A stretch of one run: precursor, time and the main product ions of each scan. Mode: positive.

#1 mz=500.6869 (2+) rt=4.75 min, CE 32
Mass|int
70.0654|0.32
72.0809|0.60
84.0445|0.48
84.0809|0.62
86.0967|0.40
88.0392|0.18
102.0547|0.29
110.0716|1.00
129.1023|0.65
141.0659|0.36
159.0764|0.43
187.0727|0.34
201.1241|0.66
273.1183|0.87
384.6432|0.19
442.1478|0.28
491.6818|0.18
500.6921|0.55

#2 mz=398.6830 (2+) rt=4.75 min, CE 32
Mass|int
84.0444|0.52
84.0809|0.42
86.0965|0.64
88.0393|0.29
110.0715|1.00
129.1021|0.47
130.0497|0.24
136.0871|0.18
147.0764|0.24
156.0770|0.37
158.0927|0.11
164.0827|0.23
201.1234|0.87
277.1666|0.16
449.2480|0.14
449.5771|0.11
454.9341|0.17
455.2578|0.30

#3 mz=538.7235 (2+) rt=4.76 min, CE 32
Mass|int
84.0447|0.49
84.0808|0.41
86.0964|0.38
87.0554|0.27
101.0707|0.23
110.0716|1.00
112.1121|0.21
129.1021|0.33
130.0659|0.34
132.0783|0.16
133.0606|0.66
136.0758|0.20
186.0876|0.24
226.0822|0.22
227.0681|0.19
243.1073|0.33
244.0932|0.23
301.1167|0.17

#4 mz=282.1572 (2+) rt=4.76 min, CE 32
Mass|int
109.0639|0.06
110.0715|0.41
156.0771|0.05
199.1157|0.13
218.1433|0.07
227.1463|0.18
227.6465|0.05
241.1437|0.48
241.6425|0.15
250.1495|0.89
250.6484|0.31
259.1546|0.96
259.6568|0.25
273.1523|0.26
273.6558|0.07
282.1577|1.00
300.0630|0.18
390.2269|0.07

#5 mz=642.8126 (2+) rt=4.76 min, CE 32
Mass|int
110.0715|0.74
127.0868|0.07
129.1026|0.09
141.1022|0.12
169.0973|0.10
186.1237|0.55
201.1234|0.11
214.1187|0.22
536.2612|0.06
546.7788|0.10
590.2946|0.09
633.8094|0.12
634.3041|0.11
636.3175|0.06
642.8179|1.00
955.4744|0.08
972.4360|0.07
1071.5111|0.16

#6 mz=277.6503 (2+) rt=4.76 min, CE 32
Mass|int
70.0650|0.17
74.0600|0.71
84.0444|0.40
86.0975|0.14
110.0715|0.81
116.0704|0.34
120.0810|1.00
157.1518|0.25
161.0920|0.19
166.0871|0.50
189.0877|0.15
218.8669|0.21
231.1093|0.62
235.1189|0.15
235.1689|0.33
251.1501|0.28
338.1852|0.15
453.2492|0.22

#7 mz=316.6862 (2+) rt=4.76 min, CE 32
Mass|int
84.0809|1.00
86.0964|0.14
110.0709|0.61
121.6571|0.09
130.0864|0.61
147.1132|0.26
148.0468|0.10
156.0772|0.76
196.0962|0.12
216.1243|0.14
225.0857|0.19
271.0933|0.27
299.1027|0.18
299.2018|0.12
316.6839|0.72
486.2623|0.21

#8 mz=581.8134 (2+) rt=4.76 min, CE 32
Mass|int
84.0447|0.41
84.0811|0.42
86.0965|0.38
101.0708|0.17
102.0555|0.10
110.0715|1.00
129.1021|0.36
130.0506|0.19
136.0765|0.13
141.0660|0.09
147.0762|0.28
159.0771|0.13
187.0719|0.09
201.1249|0.25
234.1100|0.15
237.1264|0.08
543.9148|0.08
572.7943|0.09

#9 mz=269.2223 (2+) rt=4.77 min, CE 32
Mass|int
58.0654|0.19
81.0700|0.13
84.0808|0.21
99.0801|0.08
110.0720|0.08
112.1125|0.29
182.0577|0.48
210.0529|0.99
214.1702|0.06
242.7002|0.07
251.1411|0.07
251.7020|0.15
252.2049|0.06
260.2125|0.18
260.7095|0.86
261.2097|0.20
269.2231|1.00
409.3062|0.17

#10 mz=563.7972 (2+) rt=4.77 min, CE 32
Mass|int
84.0445|0.30
84.0811|0.27
86.0964|0.51
101.0706|0.18
110.0715|1.00
129.1024|0.25
130.0503|0.25
136.0759|0.15
147.0767|0.32
166.0615|0.10
173.1294|0.12
187.1444|0.19
195.0885|0.10
201.1243|0.14
237.1295|0.15
364.2481|0.64
365.2518|0.10
519.3163|0.34

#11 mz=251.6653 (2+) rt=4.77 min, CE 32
Mass|int
84.0442|0.04
84.0809|0.13
86.0965|0.29
129.0662|0.03
129.1024|0.06
130.0866|0.19
138.0527|1.00
139.0563|0.05
147.1127|0.16
154.0839|0.49
155.0877|0.04
197.1282|0.10
198.1328|0.02
260.1975|0.03

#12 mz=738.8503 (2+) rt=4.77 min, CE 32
Mass|int
102.0550|0.07
110.0716|0.10
129.1024|0.11
241.0807|0.06
259.0919|0.05
355.1653|0.06
477.2404|0.05
552.2960|0.09
576.3090|0.09
609.8079|0.12
674.3293|0.23
674.8318|0.11
691.3376|0.09
729.8467|0.19
730.3307|0.09
738.8526|1.00
819.4370|0.07
947.4939|0.05

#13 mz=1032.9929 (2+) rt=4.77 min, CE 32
Mass|int
167.0923|0.03
173.1284|0.05
183.1130|0.06
195.0870|0.06
201.1232|0.06
226.1182|0.03
296.2008|0.03
314.1407|0.03
428.1771|0.06
758.3519|0.03
876.3842|0.12
876.8828|0.08
877.3815|0.03
1023.9731|0.03
1024.4736|0.04
1024.9758|0.03
1032.9786|1.00
1751.7228|0.03

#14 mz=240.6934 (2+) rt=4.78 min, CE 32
Mass|int
72.0809|0.60
112.1121|0.18
129.1020|0.30
136.0762|0.65
165.1331|0.31
194.0815|0.69
211.0301|0.18
213.6645|0.48
214.1677|0.52
222.6692|1.00
223.1733|0.57
226.0480|0.26
227.0203|0.72
229.0004|0.54
231.1840|0.17
243.0191|0.32
391.3018|0.19
409.3072|0.38

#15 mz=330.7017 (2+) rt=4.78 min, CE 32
Mass|int
60.0448|0.23
72.0812|0.37
84.0454|0.17
84.0811|0.45
84.9601|0.23
110.0714|0.79
123.0537|0.19
155.0681|0.38
156.0780|0.51
175.1195|0.28
186.1245|1.00
214.1202|0.50
215.9129|0.22
268.1833|0.20
299.0307|0.41
299.1862|0.19
302.7978|0.20
308.1866|0.20

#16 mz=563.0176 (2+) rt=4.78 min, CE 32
Mass|int
83.0606|0.09
84.0444|0.28
84.0809|0.16
86.0968|0.21
101.0712|0.15
110.0715|1.00
129.1018|0.17
130.0509|0.09
136.0749|0.42
147.0773|0.08
165.0559|0.09
182.0824|0.10
187.1436|0.12
237.1272|0.16
364.2464|0.14
398.6346|0.08
420.6474|0.11
421.1527|0.10

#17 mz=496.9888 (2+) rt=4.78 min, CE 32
Mass|int
70.0655|0.19
72.0810|0.17
84.0445|0.23
84.0809|0.33
86.0965|0.35
88.0389|0.15
101.0704|0.10
110.0716|1.00
129.1021|0.29
130.0499|0.11
141.1019|0.12
184.1083|0.15
201.1233|0.81
229.1180|0.09
478.5852|0.21
478.9222|0.17
603.3217|0.21
603.8079|0.12

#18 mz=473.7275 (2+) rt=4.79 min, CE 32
Mass|int
72.0810|0.65
84.0447|0.34
84.0813|0.28
101.0713|0.21
102.0548|0.33
118.0855|0.28
124.0405|0.17
129.1026|0.82
141.0662|0.78
159.0768|1.00
187.0710|0.88
239.1512|0.22
240.1326|0.32
272.1249|0.19
355.1625|0.15
361.2116|0.31
489.2665|0.18
760.3929|0.31

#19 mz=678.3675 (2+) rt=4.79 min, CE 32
Mass|int
110.0713|0.44
129.1026|0.25
130.0495|0.06
195.0858|0.06
201.1236|0.16
234.1088|0.05
266.1636|0.05
302.7717|0.05
343.1667|0.05
414.1998|0.04
660.3163|0.04
668.8148|0.04
669.3295|0.07
669.8445|0.05
671.9767|0.08
672.3213|0.06
672.6391|0.04
678.3751|1.00

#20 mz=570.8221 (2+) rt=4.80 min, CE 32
Mass|int
83.0602|0.06
84.0443|0.21
84.0811|0.23
86.0966|0.58
87.0555|0.06
101.0712|0.14
110.0715|1.00
128.1067|0.07
129.1021|0.25
136.0753|0.23
156.0770|0.10
173.1283|0.13
183.1138|0.08
187.1436|0.17
201.1237|0.51
229.1193|0.07
266.1600|0.07
500.2477|0.07

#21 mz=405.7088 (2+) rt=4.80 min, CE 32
Mass|int
84.0808|0.31
86.0966|0.56
87.0555|0.22
95.0597|0.12
110.0715|0.60
112.1123|0.12
129.1024|0.44
136.0873|0.42
156.0766|0.16
164.0820|0.26
227.1394|0.22
292.1411|0.18
309.6544|0.12
318.6570|0.13
327.1714|0.19
375.1999|0.22
383.7143|1.00
384.2142|0.28

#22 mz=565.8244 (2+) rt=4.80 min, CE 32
Mass|int
84.0445|0.07
84.0809|0.32
86.0965|0.27
129.1024|1.00
130.0500|0.10
147.0765|0.15
186.1239|0.17
215.1393|0.11
234.1085|0.14
240.1342|0.14
419.2249|0.10
444.7610|0.18
445.2616|0.07
484.3138|0.09
548.2689|0.10
565.8247|0.90
647.3361|0.14
760.4226|0.10

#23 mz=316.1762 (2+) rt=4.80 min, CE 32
Mass|int
84.0809|0.16
136.0142|0.08
153.0409|1.00
154.0206|0.05
190.1409|0.07
199.1465|0.25
199.6478|0.06
208.1513|0.08
222.1485|0.06
266.6507|0.11
275.6552|0.07
298.1654|0.07
307.1693|0.06
316.1772|0.15
332.2210|0.05
461.2986|0.09
479.3119|0.30
480.3131|0.07

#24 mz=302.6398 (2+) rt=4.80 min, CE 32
Mass|int
72.0809|0.27
81.0701|0.14
85.0285|0.77
90.0552|0.60
95.0860|0.13
110.0714|0.61
123.0806|0.14
136.0759|0.38
166.0607|0.23
228.1136|0.16
258.1163|0.15
270.6312|0.15
273.1348|0.18
284.1049|0.27
301.1295|1.00
352.1599|0.15
400.2005|0.20
515.2250|0.29

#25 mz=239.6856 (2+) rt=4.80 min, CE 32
Mass|int
58.0654|0.13
84.0809|0.07
112.1123|0.07
129.1025|0.16
157.1173|0.06
166.1225|0.09
194.0812|0.09
199.1464|0.09
213.1620|0.55
213.6631|0.13
222.1672|1.00
222.6687|0.25
225.0420|0.17
230.6800|0.21
231.1769|0.10
239.6855|0.07
403.2964|0.06
421.3098|0.09

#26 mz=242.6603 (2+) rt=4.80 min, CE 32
Mass|int
84.0442|0.15
84.0809|0.74
86.0965|1.00
104.1069|0.12
110.0713|0.31
129.0671|0.11
129.1024|0.19
130.0865|0.61
147.1129|0.46
183.9125|0.66
196.0587|0.12
197.1288|0.25
201.9227|0.22
225.1001|0.09
227.9381|0.23
229.0001|0.16
229.9179|0.09
274.1888|0.10

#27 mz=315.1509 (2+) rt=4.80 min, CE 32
Mass|int
110.0713|0.37
156.0768|0.12
225.1470|0.22
234.1542|0.40
234.6554|0.10
243.1613|0.20
257.1582|0.22
266.1620|0.13
266.9810|0.17
274.1370|0.11
283.0508|0.12
283.1413|0.25
292.1475|0.33
292.6465|0.12
296.9880|0.22
301.0598|0.33
306.1440|0.28
315.1473|1.00

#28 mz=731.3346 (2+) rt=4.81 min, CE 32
Mass|int
110.0714|0.62
129.1023|0.14
130.0502|0.04
136.0748|0.09
147.0779|0.05
228.1156|0.07
234.1104|0.06
240.1369|0.05
273.1347|0.19
301.1297|0.20
565.2551|0.06
602.2302|0.06
643.2977|0.05
722.3300|0.06
722.8380|0.07
723.3327|0.06
731.3428|1.00
886.3746|0.04

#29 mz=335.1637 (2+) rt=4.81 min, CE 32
Mass|int
70.0654|0.28
72.0449|0.14
74.0601|0.33
84.0440|0.20
84.0807|0.26
86.0961|0.28
110.0716|1.00
118.0501|0.32
159.0777|0.23
187.1070|0.82
251.1500|0.45
269.6908|0.14
299.1968|0.18
303.1548|0.20
317.2098|0.44
321.0516|0.36
324.1643|0.14
507.6536|0.14

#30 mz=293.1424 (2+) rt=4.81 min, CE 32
Mass|int
70.0653|0.25
84.0449|0.24
110.0716|0.77
120.0812|1.00
166.0622|0.15
186.0919|0.22
213.0980|0.42
223.0834|0.24
230.1294|0.24
231.1143|0.71
232.6254|0.41
235.1190|0.29
246.6223|0.20
258.1265|0.16
279.0497|0.24
284.1386|0.46
284.6403|0.22
310.1500|0.46

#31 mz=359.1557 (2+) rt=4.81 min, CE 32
Mass|int
70.0652|0.33
72.0810|0.57
84.0445|0.38
88.0395|0.43
102.0552|0.35
112.0870|0.24
130.0499|0.30
140.0342|0.20
148.0610|0.22
152.0708|0.35
157.1087|0.16
213.1238|0.27
239.1026|0.33
241.1290|0.16
257.1133|0.42
259.0935|0.19
415.1939|0.25
433.2042|1.00

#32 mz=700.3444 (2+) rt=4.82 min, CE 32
Mass|int
110.0713|0.26
129.1024|0.09
147.1135|0.04
187.1083|0.14
215.1018|0.06
215.7023|0.05
486.2562|0.06
691.2947|0.04
691.8246|0.07
700.3477|1.00

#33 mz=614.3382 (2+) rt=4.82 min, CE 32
Mass|int
86.0967|0.22
101.0709|0.12
110.0716|1.00
129.1029|0.35
130.0507|0.09
136.0766|0.14
147.0768|0.10
156.0769|0.17
187.1447|0.15
201.1243|0.27
209.1393|0.07
237.1272|0.12
343.1683|0.05
539.6280|0.12
539.9710|0.12
540.2938|0.07
552.2587|0.09
735.9916|0.08

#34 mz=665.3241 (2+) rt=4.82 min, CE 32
Mass|int
101.0710|0.05
129.1023|0.09
209.0555|0.04
216.0990|0.02
227.0661|0.08
239.1499|0.03
240.1338|0.03
284.0873|0.06
337.1512|0.04
355.1622|0.07
383.1565|0.04
477.2418|0.04
576.3120|0.07
656.8142|0.03
665.3237|1.00
691.3411|0.08
819.4360|0.05
947.4996|0.03

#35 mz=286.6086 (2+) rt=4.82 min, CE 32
Mass|int
88.0395|0.16
110.0715|0.48
130.0653|1.00
159.0917|0.21
170.0604|0.18
188.0708|0.53
206.0925|0.33
225.0985|0.14
230.1212|0.08
233.5970|0.09
235.0827|0.08
236.0671|0.11
246.0879|0.23
253.0930|0.48
254.6004|0.17
255.0954|0.15
263.6060|0.57
264.1077|0.17

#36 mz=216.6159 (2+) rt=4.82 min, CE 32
Mass|int
86.0965|0.69
99.0803|0.12
110.0714|1.00
136.0760|0.41
138.0662|0.11
156.0762|0.07
165.0534|0.08
166.0609|0.09
174.9324|0.07
185.0021|0.07
186.9688|0.15
189.0220|0.09
202.9634|0.26
203.0157|0.18
251.1496|0.09
273.1352|0.07
301.1277|0.13
319.1399|0.34

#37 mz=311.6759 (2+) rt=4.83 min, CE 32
Mass|int
87.0553|0.08
110.0714|0.26
156.0768|0.07
225.1489|0.07
239.1470|0.25
239.6474|0.08
248.1521|0.25
248.6531|0.09
257.1570|0.20
257.6634|0.08
262.1483|0.09
271.1545|0.10
279.6670|0.09
280.1606|0.18
288.6732|0.41
289.1725|0.15
302.6707|0.11
311.6757|1.00

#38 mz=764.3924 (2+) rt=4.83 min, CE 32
Mass|int
110.0715|0.26
129.1023|0.07
130.0501|0.20
147.0767|0.35
166.0616|0.14
209.1368|0.08
218.1106|0.09
220.1082|0.12
237.1349|0.34
294.1560|0.12
362.1706|0.07
691.3586|0.12
691.8583|0.06
746.8840|0.06
755.3965|0.06
764.3953|1.00
1166.6165|0.10
1291.6669|0.08

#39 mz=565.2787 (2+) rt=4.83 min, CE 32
Mass|int
84.0446|0.20
84.0807|0.34
86.0964|0.29
101.0712|0.10
110.0718|0.35
129.1024|1.00
130.0506|0.24
147.0766|0.32
186.1241|0.12
215.1398|0.08
234.1085|0.25
240.1345|0.13
327.1297|0.12
419.2257|0.10
444.7605|0.15
548.2698|0.10
647.3350|0.11
702.8349|0.09

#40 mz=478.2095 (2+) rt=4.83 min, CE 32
Mass|int
70.0653|0.10
84.0446|0.16
84.0807|0.19
86.0964|0.15
110.0715|1.00
112.1119|0.15
129.1025|0.15
129.1384|0.14
156.0773|0.10
201.1238|0.19
227.1389|0.09
350.2345|0.16
389.6951|0.08
404.2893|0.10
447.2153|0.11
456.2137|0.55
456.7129|0.20
669.3199|0.09

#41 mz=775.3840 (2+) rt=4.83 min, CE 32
Mass|int
110.0715|0.32
129.1021|0.06
130.0501|0.07
147.0766|0.07
166.0613|0.10
201.1257|0.10
237.1350|0.12
729.0494|0.13
729.3873|0.14
729.7122|0.08
751.0568|0.06
751.3988|0.06
757.0628|0.14
757.3928|0.11
757.7460|0.07
769.0693|0.08
775.3848|1.00
1313.6169|0.09

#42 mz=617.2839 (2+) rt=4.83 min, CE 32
Mass|int
86.0965|0.50
101.0705|0.31
102.0551|0.39
110.0715|1.00
129.1022|0.43
130.0507|0.52
136.0758|0.13
147.0770|0.64
156.0764|0.16
201.1228|0.21
216.0968|0.14
234.1088|0.48
259.0924|0.26
355.1581|0.18
552.7586|0.19
617.2881|0.86
717.3105|0.21
975.4416|0.12

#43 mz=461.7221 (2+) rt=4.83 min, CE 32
Mass|int
70.0289|0.19
72.0809|1.00
84.0444|0.10
84.0810|0.11
101.0711|0.09
110.0721|0.08
129.1024|0.24
145.0612|0.15
173.0564|0.17
210.1126|0.21
226.1189|0.30
244.1299|0.14
255.1361|0.08
272.1242|0.09
366.6919|0.11
452.7171|0.19
505.2518|0.08
633.3120|0.17

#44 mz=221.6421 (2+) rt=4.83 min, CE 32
Mass|int
58.0653|0.40
70.0654|0.69
84.9596|0.19
86.0963|0.41
102.0914|0.81
104.1078|0.24
116.0707|1.00
123.1170|0.47
126.0549|0.52
138.0541|0.57
144.0649|0.28
161.9618|0.25
168.0650|0.18
197.1033|0.81
204.0858|0.25
214.1300|0.86
258.1723|0.75
299.2180|0.23

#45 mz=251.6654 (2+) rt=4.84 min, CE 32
Mass|int
62.7798|0.02
72.0808|0.03
84.0814|0.02
86.0966|0.05
130.0860|0.02
138.0528|1.00
139.0561|0.04
147.1124|0.02
152.0705|0.10
154.0840|0.52
155.0874|0.03

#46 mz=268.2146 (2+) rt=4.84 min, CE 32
Mass|int
58.0656|0.22
81.0701|0.84
84.0806|0.48
98.0973|0.21
99.0810|0.64
112.1123|0.64
120.0810|0.19
121.0846|0.27
141.1026|0.68
169.0984|0.43
172.0627|0.27
201.6609|0.32
210.1731|0.27
250.6988|0.29
259.2068|0.21
259.7005|0.62
260.2050|0.20
268.2154|1.00

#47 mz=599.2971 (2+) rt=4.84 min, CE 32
Mass|int
110.0715|0.41
127.0868|0.11
141.1024|0.14
169.0972|0.13
186.1239|0.69
214.1185|0.25
229.1187|0.06
243.1092|0.09
492.7415|0.09
546.7762|0.08
547.2750|0.06
590.2927|0.09
590.7869|0.09
599.2980|1.00
756.3664|0.06
885.4073|0.10
984.4764|0.17
985.4719|0.06

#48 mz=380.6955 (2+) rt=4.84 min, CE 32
Mass|int
70.0289|0.24
72.0809|1.00
84.0809|0.15
101.0710|0.10
118.0865|0.14
127.0505|0.08
129.1024|0.63
145.0610|0.15
173.0561|0.16
226.1187|0.27
239.1505|0.19
240.1342|0.19
244.1289|0.10
355.1616|0.10
361.2077|0.12
471.2581|0.11
472.2420|0.12
489.2680|0.12

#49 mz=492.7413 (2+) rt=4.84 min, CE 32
Mass|int
72.0808|0.41
102.0549|0.05
110.0714|0.75
201.1234|0.14
225.0976|0.05
229.1183|0.11
243.1086|0.06
378.6851|0.09
426.2219|0.19
426.7230|0.07
440.2195|0.13
440.7207|0.05
449.2245|0.08
483.7355|0.18
484.2365|0.08
492.7411|1.00
714.3795|0.05
742.3723|0.09

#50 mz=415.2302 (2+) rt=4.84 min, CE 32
Mass|int
70.0652|0.09
72.0809|0.16
84.0446|0.11
86.0966|0.07
112.0871|0.06
127.0868|0.07
185.0922|0.18
186.1243|0.10
213.0871|0.07
222.6560|0.09
230.6349|0.06
287.1769|0.14
336.6750|0.42
337.1758|0.10
358.6880|0.07
393.2169|1.00
393.7188|0.34
415.2309|0.59

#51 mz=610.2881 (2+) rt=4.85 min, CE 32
Mass|int
110.0714|0.11
141.1022|0.02
186.1240|0.11
214.1187|0.04
265.0905|0.02
475.2385|0.03
489.2388|0.05
489.7368|0.02
498.2433|0.03
543.7695|0.06
544.2679|0.03
557.7659|0.09
558.2672|0.05
566.7720|0.03
601.2864|0.04
601.7778|0.06
602.2720|0.03
610.2886|1.00

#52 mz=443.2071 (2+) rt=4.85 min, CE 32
Mass|int
72.0809|0.08
84.0445|0.09
102.0551|0.09
110.0715|1.00
183.1131|0.14
201.1236|0.09
367.6826|0.16
368.1857|0.07
376.6880|0.19
378.6852|0.07
390.6851|0.19
399.6909|0.07
425.1962|0.07
434.2017|0.33
434.7025|0.13
443.2085|0.94
615.3113|0.07
643.3058|0.10

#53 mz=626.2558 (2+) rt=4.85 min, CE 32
Mass|int
110.0714|0.85
141.1020|0.27
169.0978|0.22
186.1240|1.00
214.1192|0.31
449.1981|0.66
449.6998|0.27
462.2067|0.23
559.7365|0.26
573.2365|0.21
573.7365|0.60
574.2322|0.27
582.7393|0.22
594.7540|0.46
595.2549|0.38
603.7979|0.33
617.2532|0.90
617.7511|0.56

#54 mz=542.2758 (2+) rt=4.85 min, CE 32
Mass|int
84.0445|0.35
86.0966|0.17
101.0708|0.08
110.0715|0.70
129.1018|0.10
130.0502|0.22
147.0768|0.18
171.1495|0.27
199.1445|0.11
201.1238|0.40
202.1275|0.09
229.1183|0.09
489.7541|0.08
533.2720|0.12
542.2762|1.00
634.3344|0.07
673.0348|0.10
885.4133|0.10

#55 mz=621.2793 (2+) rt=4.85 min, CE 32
Mass|int
110.0714|0.07
141.1021|0.03
186.1240|0.13
214.1189|0.05
436.2195|0.03
554.7588|0.04
568.7568|0.06
569.2521|0.04
580.2563|0.03
594.2444|0.04
603.2502|0.05
603.7482|0.03
612.2654|0.10
612.7641|0.12
613.2582|0.04
621.2789|1.00
677.3615|0.07
719.3772|0.05

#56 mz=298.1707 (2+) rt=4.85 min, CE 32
Mass|int
110.0714|0.24
220.1570|0.12
225.1513|0.08
234.1547|0.21
234.6545|0.08
243.1597|0.26
243.6590|0.09
252.1651|0.08
257.1571|0.21
266.1627|0.47
266.6613|0.15
275.1679|0.66
275.6693|0.20
282.0530|0.10
284.0301|0.08
289.1649|0.22
298.1707|1.00
300.0621|0.47

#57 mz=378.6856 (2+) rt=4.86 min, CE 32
Mass|int
72.0809|0.22
86.0966|0.06
106.0503|0.05
110.0715|1.00
129.1018|0.06
239.1514|0.18
256.1756|0.06
312.1669|0.56
312.6678|0.12
326.1652|0.24
335.1689|0.13
357.2202|0.05
369.6800|0.34
370.1810|0.12
378.6858|1.00
385.2188|0.06
486.2688|0.11
514.2632|0.15

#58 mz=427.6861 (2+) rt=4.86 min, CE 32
Mass|int
70.0655|0.16
72.0809|0.12
84.0447|0.21
84.0808|0.29
86.0965|0.49
88.0391|0.17
110.0715|1.00
129.1026|0.26
156.0769|0.39
201.1242|0.38
213.1239|0.19
225.0973|0.08
335.1668|0.17
377.7045|0.09
405.6902|0.53
406.1928|0.18
421.2158|0.16
477.7615|0.15

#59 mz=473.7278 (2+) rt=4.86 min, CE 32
Mass|int
72.0808|0.66
84.0445|0.28
84.0809|0.25
101.0711|0.14
102.0550|0.37
118.0864|0.20
124.0394|0.20
129.1024|0.69
141.0661|0.72
159.0766|1.00
187.0716|0.72
226.1179|0.16
239.1515|0.20
240.1342|0.32
355.1630|0.16
361.2083|0.27
380.6951|0.23
760.3841|0.34

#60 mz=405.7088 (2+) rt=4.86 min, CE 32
Mass|int
70.0289|0.14
70.0650|0.22
72.0811|1.00
84.0446|0.24
84.0808|0.64
86.0965|0.48
88.0396|0.18
110.0716|0.74
110.0958|0.14
129.1025|0.80
130.0500|0.11
156.0767|0.23
186.1287|0.12
201.1234|0.28
302.7765|0.12
383.7109|0.17
396.6464|0.15
609.3127|0.11

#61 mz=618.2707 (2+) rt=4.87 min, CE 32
Mass|int
86.0965|0.06
110.0714|0.24
129.1025|0.05
186.1241|0.06
243.1058|0.04
338.6544|0.09
347.1650|0.19
347.6674|0.07
368.1761|0.15
368.6765|0.05
565.7540|0.07
603.2626|0.05
609.2662|0.12
609.7620|0.13
610.2666|0.07
610.7677|0.04
618.2686|1.00
693.3232|0.05

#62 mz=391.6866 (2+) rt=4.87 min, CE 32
Mass|int
72.0809|0.51
84.0443|0.09
84.0809|0.09
101.0708|0.07
129.1022|0.21
164.1066|0.07
212.1286|0.10
230.1386|0.21
239.1485|0.08
240.1327|0.09
255.1696|0.18
307.1656|0.29
337.1739|0.13
342.1510|0.16
355.1860|0.40
373.1981|0.18
383.1763|0.09
391.6861|1.00

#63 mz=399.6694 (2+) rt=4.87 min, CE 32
Mass|int
72.0809|1.00
87.0554|0.16
110.0714|0.89
127.0865|0.21
141.1030|0.15
169.0981|0.15
186.1237|0.62
201.1235|0.11
251.1405|0.12
378.6882|0.15
388.5144|0.44
388.8503|0.17
426.2201|0.11
434.2004|0.15
443.2047|0.30
483.7357|0.12
492.7394|0.48
493.2466|0.21

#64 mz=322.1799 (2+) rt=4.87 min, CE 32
Mass|int
70.0652|0.08
84.0445|0.06
86.0965|0.11
112.0877|0.05
128.0700|0.04
166.1145|0.09
175.1194|0.06
222.1219|0.04
222.6573|0.12
243.6430|0.54
244.1441|0.11
261.6544|0.03
269.1237|0.03
278.6642|0.03
288.2032|0.04
291.6709|0.06
300.1848|1.00
300.6862|0.28

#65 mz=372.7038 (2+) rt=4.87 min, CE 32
Mass|int
70.0653|0.09
72.0809|0.40
84.0445|0.18
102.0552|0.21
110.0716|0.14
129.1025|0.22
144.0658|0.11
172.0607|0.07
222.6571|0.08
226.1184|0.17
230.1388|0.12
230.6360|0.08
287.1783|0.17
307.1622|0.09
316.1619|0.45
316.6628|0.10
355.1773|0.12
372.7038|1.00

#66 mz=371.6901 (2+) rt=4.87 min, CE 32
Mass|int
55.0545|0.10
72.0808|1.00
87.0553|0.13
102.0550|0.08
110.0714|0.56
127.0867|0.18
141.1023|0.12
152.0707|0.09
156.0769|0.34
169.0972|0.09
186.1238|0.28
201.1235|0.09
335.1692|0.07
359.5051|0.10
359.8393|0.07
399.6903|0.10
449.2254|0.15
449.7260|0.08

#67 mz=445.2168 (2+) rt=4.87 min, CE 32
Mass|int
70.0653|0.23
72.0809|1.00
84.0445|0.46
84.0809|0.28
86.0965|0.23
101.0711|0.17
102.0553|0.22
110.0716|0.30
118.0861|0.22
129.1024|0.80
181.0616|0.16
239.1504|0.22
240.1344|0.25
337.1504|0.24
355.1612|0.63
361.2081|0.24
472.2439|0.21
489.2668|0.20

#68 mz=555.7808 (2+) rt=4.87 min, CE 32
Mass|int
84.0808|0.07
88.0394|0.07
110.0714|0.41
127.0868|0.16
129.1023|0.08
141.1023|0.22
156.0769|0.39
169.0973|0.20
186.1238|1.00
201.1235|0.09
214.1185|0.35
229.1182|0.08
449.2256|0.10
555.7794|0.48
669.3320|0.07
798.3757|0.11
897.4438|0.19
898.4461|0.07

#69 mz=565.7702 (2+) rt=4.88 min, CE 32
Mass|int
84.0446|0.56
84.0808|0.45
86.0964|0.19
101.0712|0.31
102.0550|0.18
110.0722|0.77
129.1026|0.65
130.0505|0.65
147.0767|1.00
199.0719|0.22
217.0810|0.22
234.1081|0.73
328.1140|0.41
366.2661|0.27
498.2429|0.34
565.7767|0.70
704.3489|0.20
897.4372|0.24

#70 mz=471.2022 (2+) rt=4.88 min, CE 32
Mass|int
70.0654|0.28
72.0811|0.18
83.0604|0.25
84.0444|0.15
84.0808|0.20
86.0965|0.16
110.0716|1.00
128.0830|0.14
129.1024|0.47
187.1441|0.24
213.1229|0.12
239.1505|0.66
354.1810|0.12
372.1850|0.12
378.6864|0.15
440.2029|0.15
449.2078|0.82
449.7074|0.27

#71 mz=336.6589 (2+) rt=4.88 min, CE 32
Mass|int
70.0652|0.18
72.0811|0.24
84.0446|0.11
102.0553|0.11
105.0659|0.10
110.0715|1.00
127.0870|0.14
156.0774|0.30
213.0972|0.11
297.1747|0.09
307.1654|0.09
310.1764|0.21
320.8351|0.20
321.1690|0.11
338.1727|0.08
347.6959|0.08
412.2198|0.14
435.2271|0.08

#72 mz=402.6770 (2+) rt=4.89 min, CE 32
Mass|int
70.0288|0.14
70.0652|0.30
72.0808|0.67
84.0446|0.32
84.0810|0.58
86.0966|0.21
110.0721|1.00
129.1028|0.39
130.0494|0.17
156.0761|0.26
160.2143|0.18
201.1239|0.23
216.0044|0.16
297.4733|0.15
302.7879|0.16
402.6774|0.83
510.5900|0.16
782.3673|0.26

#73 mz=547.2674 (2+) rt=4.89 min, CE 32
Mass|int
84.0444|0.18
84.0808|0.14
88.0393|0.26
100.0759|0.12
101.0708|0.09
106.0501|0.12
110.0715|1.00
129.1019|0.11
156.0771|0.44
169.0974|0.11
186.1240|0.18
187.1080|0.09
201.1250|0.12
503.7525|0.29
504.2538|0.15
538.7537|0.14
547.2682|0.90
798.3638|0.10

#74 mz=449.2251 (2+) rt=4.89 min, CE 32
Mass|int
72.0809|0.50
102.0552|0.05
110.0715|0.36
112.0869|0.03
156.0771|0.34
183.1129|0.05
201.1236|0.14
229.1184|0.09
239.1513|0.04
267.1089|0.04
335.1696|0.11
399.6899|0.04
426.2238|0.04
449.2255|1.00
486.2656|0.03
669.3323|0.07
742.3753|0.07
798.3749|0.04

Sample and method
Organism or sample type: Homo sapiens
Mass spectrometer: Thermo Q Exactive HF-X Orbitrap
Material: seminal plasma
Birth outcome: Not-live birth
Clinical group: low semen quality
Sample: seminal quality: LSQ; chromatography: Reversed phase; Acquity UPLC HSS T3 C18 (100 x 2.1mm, 1.8um)
Dataset: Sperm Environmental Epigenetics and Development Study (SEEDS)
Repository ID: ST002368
